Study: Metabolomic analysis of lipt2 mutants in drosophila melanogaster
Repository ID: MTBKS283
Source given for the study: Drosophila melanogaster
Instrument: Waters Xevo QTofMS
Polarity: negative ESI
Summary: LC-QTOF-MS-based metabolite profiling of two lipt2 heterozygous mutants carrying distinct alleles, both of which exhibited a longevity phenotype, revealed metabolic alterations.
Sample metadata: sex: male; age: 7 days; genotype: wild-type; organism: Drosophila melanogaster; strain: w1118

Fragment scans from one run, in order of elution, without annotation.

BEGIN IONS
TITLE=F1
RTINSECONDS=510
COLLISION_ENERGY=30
574.896 34
521.990 79
442.038 21
424.008 69
272.956 27
238.899 31
176.938 45
158.924 100
78.960 21
59.014 69
END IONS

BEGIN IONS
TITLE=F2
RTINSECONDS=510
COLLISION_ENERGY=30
559.913 22
529.935 26
521.976 52
424.011 67
272.950 26
217.009 26
176.930 26
174.993 22
158.926 89
59.014 100
END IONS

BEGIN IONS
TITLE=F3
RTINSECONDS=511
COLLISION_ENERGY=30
574.906 39
529.944 28
522.000 78
424.018 28
176.942 28
174.986 23
158.926 100
156.983 33
141.016 39
59.013 61
END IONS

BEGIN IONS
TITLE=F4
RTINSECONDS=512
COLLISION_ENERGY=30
522.978 22
521.996 39
506.949 33
424.024 50
216.999 56
175.001 33
158.931 50
156.987 44
112.986 22
59.013 100
END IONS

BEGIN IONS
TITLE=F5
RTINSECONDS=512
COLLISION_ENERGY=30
574.893 34
559.922 27
529.983 34
424.021 27
272.972 27
217.005 47
173.019 34
158.922 61
78.959 20
59.014 100
END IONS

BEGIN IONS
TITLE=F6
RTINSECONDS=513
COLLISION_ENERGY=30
574.890 20
529.937 36
522.000 23
216.997 27
202.981 23
174.996 23
173.012 27
158.929 41
102.955 27
59.016 100
END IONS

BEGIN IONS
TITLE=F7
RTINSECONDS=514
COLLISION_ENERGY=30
529.959 27
216.995 64
188.982 27
174.995 42
158.925 27
156.993 36
112.987 100
102.959 58
96.964 18
59.014 80
END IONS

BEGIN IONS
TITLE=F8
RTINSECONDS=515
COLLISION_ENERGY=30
574.918 20
529.965 35
424.004 30
217.010 25
175.002 25
173.000 25
158.933 25
126.998 20
102.957 35
59.017 100
END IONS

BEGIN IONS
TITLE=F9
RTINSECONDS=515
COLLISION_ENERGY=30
558.927 32
529.950 32
217.007 52
202.984 32
174.997 31
158.930 26
156.986 39
112.990 26
102.953 32
59.014 100
END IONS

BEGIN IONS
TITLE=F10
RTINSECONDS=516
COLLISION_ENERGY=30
529.929 42
216.995 50
174.979 42
173.019 50
158.924 40
141.025 33
112.985 100
102.960 33
78.960 50
59.015 92
END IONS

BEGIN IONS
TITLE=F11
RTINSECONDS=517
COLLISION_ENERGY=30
529.979 26
217.005 53
174.991 16
158.934 32
156.982 16
142.955 16
119.032 16
112.986 42
102.954 16
59.014 100
END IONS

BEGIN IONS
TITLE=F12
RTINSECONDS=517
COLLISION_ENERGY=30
529.949 29
217.008 38
202.981 17
174.987 17
173.016 17
158.924 42
141.016 21
112.987 42
78.958 12
59.015 100
END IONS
